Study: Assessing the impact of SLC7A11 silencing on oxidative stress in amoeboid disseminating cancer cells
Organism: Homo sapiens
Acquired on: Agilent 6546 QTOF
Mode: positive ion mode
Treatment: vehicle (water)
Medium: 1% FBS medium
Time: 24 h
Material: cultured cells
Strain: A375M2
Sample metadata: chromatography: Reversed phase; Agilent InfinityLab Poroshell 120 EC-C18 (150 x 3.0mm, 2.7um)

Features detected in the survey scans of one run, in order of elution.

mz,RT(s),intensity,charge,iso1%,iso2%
356.144,565,8.6e3,-,-,-
505.060,565,7.6e3,-,-,-
409.181,566,3.7e4,1,20,-
122.044,568,3.4e4,-,-,-
333.072,568,7.6e3,-,-,-
323.107,568,7.4e3,-,-,-
124.042,568,7.3e3,-,-,-
348.054,568,7.3e3,-,-,-
101.011,568,5.7e3,-,-,-
100.010,569,3.6e4,-,-,-
253.062,569,3.4e4,1,15,-
223.110,569,3.2e4,-,-,-
202.923,569,2.1e4,-,-,-
265.102,569,1.8e4,1,30,-
182.020,569,1.7e4,-,-,-
682.036,569,1.6e4,1,30,-
418.878,569,1.5e4,-,-,-
566.977,569,1.3e4,-,-,-
332.076,569,1.2e4,-,-,-
572.993,569,7.6e3,-,-,-
155.153,569,7.2e3,-,-,-
361.967,569,7.0e3,-,-,-
366.971,569,5.9e3,-,-,-
341.997,570,3.7e4,1,22,-
204.002,570,3.5e4,1,11,10
363.979,570,2.4e4,1,22,-
538.979,570,2.3e4,-,-,-
395.922,570,2.3e4,1,13,-
420.855,570,1.7e4,-,-,-
396.896,570,1.5e4,-,-,-
533.937,570,1.2e4,-,-,-
637.186,570,1.0e4,-,-,-
571.884,570,9.9e3,-,-,-
557.897,570,9.3e3,-,-,-
700.954,570,9.1e3,-,-,-
524.005,570,7.5e3,-,-,-
588.823,570,7.3e3,-,-,-
610.805,570,7.2e3,-,-,-
616.822,570,7.0e3,-,-,-
594.840,570,5.9e3,-,-,-
281.091,570,5.8e3,-,-,-
541.929,570,5.5e3,-,-,-
654.769,570,5.5e3,-,-,-
531.007,571,2.8e4,1,21,-
331.085,571,2.7e4,1,15,-
412.861,571,2.6e4,-,-,-
668.048,571,2.5e4,1,23,-
555.918,571,1.9e4,1,15,-
577.900,571,1.7e4,-,-,-
1013.225,571,1.5e4,1,47,-
369.041,571,1.3e4,-,-,-
714.942,571,1.3e4,1,33,-
534.080,571,1.2e4,-,-,-
167.059,571,1.1e4,-,-,-
699.120,571,1.1e4,1,31,-
722.935,571,1.0e4,-,-,-
341.041,571,8.8e3,-,-,-
509.013,571,8.7e3,-,-,-
585.895,571,7.9e3,-,-,-
736.930,571,7.6e3,-,-,-
339.964,571,6.4e3,-,-,-
720.947,571,5.9e3,-,-,-
758.904,571,5.8e3,-,-,-
579.878,571,5.7e3,-,-,-
150.075,571,5.7e3,-,-,-
128.059,572,2.7e4,-,-,-
490.097,572,2.2e4,-,-,-
329.062,572,2.2e4,-,-,-
452.149,572,2.1e4,1,38,26
363.990,572,1.7e4,1,17,-
524.992,572,1.6e4,-,-,-
399.125,572,1.6e4,-,-,-
434.843,572,1.3e4,-,-,-
599.882,572,1.1e4,-,-,-
736.920,572,1.0e4,-,-,-
652.071,572,8.0e3,1,60,-
493.202,572,7.5e3,-,-,-
387.949,572,7.4e3,-,-,-
377.143,572,7.2e3,-,-,-
632.788,572,6.4e3,-,-,-
189.041,572,6.3e3,-,-,-
160.180,572,6.2e3,-,-,-
769.828,572,6.1e3,-,-,-
753.862,572,6.1e3,-,-,-
321.978,572,6.0e3,-,-,-
738.031,572,5.8e3,-,-,-
406.170,572,5.5e3,-,-,-
385.972,573,2.9e4,-,-,-
523.008,573,2.6e4,1,19,-
242.916,573,2.3e4,-,-,-
506.073,573,2.2e4,1,25,-
544.994,573,1.9e4,-,-,-
401.938,573,1.9e4,-,-,-
100.027,573,1.8e4,-,-,-
496.113,573,1.7e4,1,40,-
299.996,573,1.7e4,-,-,-
487.044,573,1.5e4,-,-,-
407.955,573,1.5e4,-,-,-
677.130,573,1.3e4,-,-,-
440.859,573,9.3e3,-,-,-
124.060,573,9.1e3,-,-,-
281.986,573,8.3e3,-,-,-
112.978,573,8.2e3,-,-,-
474.119,573,7.5e3,1,46,56
433.202,573,7.4e3,-,-,-
755.838,573,7.0e3,-,-,-
732.015,573,6.9e3,-,-,-
621.864,573,6.4e3,-,-,-
550.999,573,6.4e3,-,-,-
704.013,573,6.2e3,-,-,-
381.941,573,5.6e3,-,-,-
539.980,573,5.6e3,-,-,-
407.187,574,3.3e4,-,-,-
555.361,574,2.7e4,1,31,-
246.169,574,2.6e4,1,18,-
512.090,574,2.0e4,1,28,-
128.001,574,1.5e4,-,-,-
339.085,574,1.2e4,-,-,-
615.205,574,1.1e4,1,40,-
143.996,574,9.3e3,-,-,-
661.152,574,9.1e3,-,-,-
287.084,574,8.1e3,-,-,-
112.006,574,6.8e3,-,-,-
671.112,574,5.9e3,-,-,-
183.015,574,5.6e3,-,-,-
560.960,574,5.5e3,-,-,-
114.091,575,1.6e4,-,-,-
497.254,575,6.0e3,-,-,-
982.574,575,5.9e3,1,80,-
372.120,577,1.1e4,-,-,-
696.535,578,2.2e4,1,50,-
351.091,578,1.6e4,1,25,-
521.037,578,1.4e4,-,-,-
147.043,578,1.1e4,-,-,-
507.048,578,9.1e3,-,-,-
739.188,578,6.6e3,-,-,-
453.207,579,3.2e4,1,25,-
134.059,579,3.1e4,-,-,-
635.229,579,2.6e4,-,-,-
756.120,579,2.1e4,1,41,-
119.048,579,2.1e4,-,-,-
120.044,579,1.7e4,-,-,-
180.071,579,1.5e4,-,-,-
345.080,579,1.2e4,-,-,-
165.063,579,9.5e3,-,-,-
106.065,579,8.2e3,-,-,-
108.055,579,8.1e3,-,-,-
902.251,579,7.8e3,-,-,-
105.044,579,7.6e3,-,-,-
146.059,579,7.4e3,-,-,-
118.064,579,6.0e3,-,-,-
279.132,579,5.8e3,-,-,-
370.159,580,3.1e4,1,23,-
392.141,580,2.9e4,-,-,-
349.258,580,1.1e4,-,-,-
748.360,580,9.0e3,-,-,-
504.203,580,8.2e3,-,-,-
954.070,580,6.7e3,1,46,43
949.058,580,6.6e3,1,43,-
195.112,581,2.8e4,-,-,-
248.163,581,9.2e3,-,-,-
778.108,582,1.9e4,-,-,-
208.132,582,1.2e4,-,-,-
298.138,582,1.0e4,-,-,-
438.269,583,1.8e4,1,26,-
155.117,583,1.8e4,-,-,-
143.080,583,1.8e4,-,-,-
287.096,583,1.5e4,-,-,-
124.075,583,9.1e3,-,-,-
565.280,583,8.2e3,-,-,-
457.042,583,7.7e3,-,-,-
141.065,583,7.3e3,-,-,-
443.054,583,6.3e3,-,-,-
281.079,583,6.3e3,-,-,-
1175.286,583,6.2e3,1,59,-
291.081,583,6.0e3,-,-,-
209.091,584,3.7e4,-,-,-
212.036,584,2.8e4,1,16,-
340.258,584,1.9e4,1,23,-
169.133,584,1.8e4,-,-,-
215.138,584,1.7e4,-,-,-
358.105,584,1.2e4,-,-,-
246.169,584,1.1e4,-,-,-
268.081,584,9.5e3,-,-,-
934.068,584,8.3e3,1,36,-
156.065,584,8.2e3,-,-,-
139.085,584,8.0e3,-,-,-
1351.246,584,7.3e3,1,57,55
1291.319,584,6.8e3,1,62,-
155.081,584,6.2e3,-,-,-
108.044,584,5.6e3,-,-,-
588.142,584,5.6e3,2,55,-
136.038,584,5.6e3,-,-,-
255.096,585,3.8e4,-,-,-
272.184,585,3.6e4,1,15,-
297.086,585,3.6e4,1,15,-
1153.307,585,3.1e4,1,60,33
337.026,585,3.0e4,-,-,-
516.299,585,2.8e4,1,26,-
128.070,585,2.4e4,-,-,-
227.101,585,2.1e4,-,-,-
1329.270,585,2.0e4,1,62,32
669.487,585,1.8e4,1,48,-
948.056,585,1.8e4,-,-,-
339.024,585,1.4e4,-,-,-
1313.300,585,1.2e4,1,63,52
247.109,585,1.2e4,-,-,-
540.173,585,1.1e4,1,32,-
577.156,585,1.1e4,2,52,-
1335.283,585,1.1e4,1,42,43
202.052,585,1.1e4,-,-,-
110.059,585,9.5e3,-,-,-
537.227,585,8.6e3,-,-,-
199.106,585,6.8e3,-,-,-
186.057,585,6.5e3,-,-,-
1336.284,585,5.9e3,-,-,-
1352.243,585,5.7e3,1,54,53
216.122,586,2.2e4,-,-,-
416.110,586,1.8e4,-,-,-
113.005,586,1.5e4,-,-,-
558.463,586,1.0e4,-,-,-
275.566,586,1.0e4,2,40,-
410.097,586,9.4e3,-,-,-
170.116,586,9.0e3,-,-,-
986.002,586,6.9e3,-,-,-
364.146,586,6.9e3,-,-,-
779.110,586,6.8e3,1,73,-
499.273,586,6.5e3,-,-,-
558.492,586,5.6e3,-,-,-
758.106,587,3.1e4,1,34,19
446.236,587,1.6e4,-,-,-
169.096,587,1.5e4,-,-,-
290.580,587,1.5e4,-,-,-
480.279,587,1.3e4,-,-,-
1159.321,587,1.3e4,1,59,35
250.178,587,9.9e3,-,-,-
970.034,587,8.7e3,1,49,-
780.086,587,8.7e3,-,-,-
438.092,587,8.0e3,-,-,-
523.144,587,8.0e3,-,-,-
795.072,587,7.2e3,-,-,-
114.026,587,7.2e3,-,-,-
599.135,587,6.4e3,-,-,-
398.529,587,6.3e3,-,-,-
972.017,587,6.1e3,-,-,-
433.203,587,5.9e3,-,-,-
262.577,587,5.7e3,-,-,-
142.031,587,5.7e3,-,-,-
239.084,587,5.6e3,-,-,-
213.535,587,5.5e3,-,-,-
474.193,588,3.7e4,1,25,-
451.212,588,2.7e4,1,30,-
291.093,588,2.6e4,-,-,-
257.098,588,2.3e4,-,-,-
411.221,588,2.0e4,-,-,-
810.040,588,1.2e4,1,36,-
477.229,588,1.1e4,-,-,-
618.113,588,9.8e3,1,39,-
932.087,588,9.6e3,-,-,-
130.049,588,8.8e3,-,-,-
147.091,588,8.3e3,-,-,-
209.127,588,6.8e3,-,-,-
794.073,589,2.1e4,1,25,-
311.065,589,1.2e4,-,-,-
405.523,589,9.6e3,-,-,-
386.550,589,6.6e3,-,-,-
446.256,589,6.3e3,-,-,-
350.205,589,6.0e3,-,-,-
249.156,590,1.2e4,-,-,-
624.128,590,1.0e4,-,-,-
800.090,590,7.4e3,-,-,-
341.075,590,7.2e3,-,-,-
816.055,590,6.5e3,-,-,-
497.233,591,3.7e4,1,23,10
459.277,591,3.5e4,1,25,-
743.428,591,1.2e4,1,45,-
715.368,591,8.3e3,-,-,-
429.142,592,2.7e4,1,25,-
251.101,592,2.5e4,1,20,-
326.115,592,1.2e4,-,-,-
360.236,592,8.0e3,-,-,-
655.395,592,6.7e3,2,54,-
609.306,593,1.4e4,-,-,-
521.305,593,1.4e4,1,41,-
246.168,593,6.5e3,-,-,-
176.979,593,5.8e3,-,-,-
213.072,594,7.1e3,-,-,-
501.162,595,1.1e4,1,24,-
196.916,595,9.0e3,-,-,-
543.298,595,8.4e3,1,36,-
105.953,595,7.4e3,-,-,-
491.124,596,1.9e4,-,-,-
581.254,596,1.7e4,1,36,-
513.806,596,1.3e4,2,49,-
619.412,596,1.1e4,-,-,-
402.210,596,6.8e3,-,-,-
278.905,597,1.3e4,-,-,-
759.394,597,9.7e3,1,59,-
640.389,597,6.7e3,2,80,-
1026.606,597,5.7e3,1,60,-
218.938,598,3.4e4,-,-,-
215.124,598,3.1e4,-,-,-
200.928,598,1.8e4,-,-,-
109.942,598,9.3e3,-,-,-
195.111,599,1.2e4,-,-,-
158.080,599,9.7e3,-,-,-
495.239,600,2.3e4,1,35,-
521.254,600,1.8e4,1,27,-
996.595,601,1.8e4,1,59,25
653.332,601,1.3e4,1,35,-
106.085,601,1.2e4,-,-,-
303.139,601,1.2e4,-,-,-
198.917,601,5.7e3,-,-,-
541.259,602,3.5e4,1,27,12
503.303,602,2.1e4,1,26,-
498.802,602,1.6e4,2,72,-
302.890,602,1.4e4,-,-,-
171.098,602,8.5e3,-,-,-
207.923,602,6.0e3,-,-,-
334.220,603,1.6e4,-,-,-
352.209,603,7.7e3,-,-,-
996.615,603,7.0e3,1,52,-
413.205,603,7.0e3,2,36,-
348.115,603,6.3e3,-,-,-
429.141,604,2.4e4,-,-,-
757.408,604,1.2e4,1,50,-
803.421,604,1.2e4,1,40,-
326.115,604,1.1e4,-,-,-
483.152,604,1.1e4,-,-,-
772.093,604,7.2e3,-,-,-
725.390,604,6.3e3,-,-,-
602.147,604,6.3e3,-,-,-
504.241,604,5.9e3,-,-,-
625.280,605,2.4e4,1,25,-
169.096,605,1.8e4,-,-,-
251.100,605,1.6e4,-,-,-
587.324,605,1.1e4,-,-,-
216.122,605,7.3e3,-,-,-
103.955,606,1.7e4,-,-,-
288.179,606,1.2e4,-,-,-
316.147,606,1.2e4,-,-,-
228.923,607,9.5e3,-,-,-
460.252,608,3.1e4,1,24,-
370.159,608,2.2e4,1,17,-
481.209,608,5.5e3,-,-,-
435.218,609,1.4e4,1,15,-
202.085,609,9.9e3,-,-,-
360.174,609,8.3e3,-,-,-
565.281,610,2.1e4,1,36,-
539.264,610,1.9e4,1,30,-
847.447,610,1.4e4,1,44,24
697.357,610,1.2e4,1,39,-
513.106,610,7.8e3,-,-,-
202.106,610,7.7e3,-,-,-
585.285,611,3.5e4,1,24,16
246.933,611,3.5e4,-,-,-
547.330,611,2.1e4,1,31,-
474.305,611,9.1e3,-,-,-
637.299,611,8.1e3,-,-,-
230.889,611,6.5e3,-,-,-
377.175,611,6.1e3,-,-,-
110.059,611,5.7e3,-,-,-
133.031,612,3.1e4,-,-,-
453.341,612,2.7e4,1,28,-
319.068,612,2.3e4,1,23,-
489.014,612,1.5e4,-,-,-
510.994,612,1.0e4,-,-,-
227.101,612,1.0e4,-,-,-
313.052,612,9.3e3,-,-,-
199.106,612,8.8e3,-,-,-
475.026,612,8.3e3,-,-,-
491.297,612,6.6e3,-,-,-
139.086,612,6.4e3,-,-,-
664.977,612,6.3e3,-,-,-
337.025,612,6.2e3,-,-,-
435.719,612,6.1e3,-,-,-
247.109,612,6.0e3,-,-,-
461.256,613,8.2e3,-,-,-
126.127,613,8.2e3,-,-,-
158.080,613,5.6e3,-,-,-
891.472,614,2.0e4,1,49,-
669.306,614,1.9e4,1,34,-
457.230,614,1.5e4,2,43,-
290.137,614,1.4e4,-,-,-
631.351,614,1.0e4,-,-,-
392.146,614,9.0e3,-,-,-
290.195,615,1.6e4,-,-,-
396.895,615,7.3e3,-,-,-
198.952,616,3.3e4,-,-,-
220.934,616,3.3e4,-,-,-
112.111,616,3.1e4,-,-,-
113.070,616,2.9e4,-,-,-
295.095,616,2.8e4,1,17,-
183.148,616,2.7e4,-,-,-
144.065,616,2.3e4,-,-,-
258.162,616,2.2e4,-,-,-
493.039,616,2.1e4,-,-,-
551.235,616,1.9e4,-,-,-
125.070,616,1.9e4,-,-,-
457.069,616,1.8e4,-,-,-
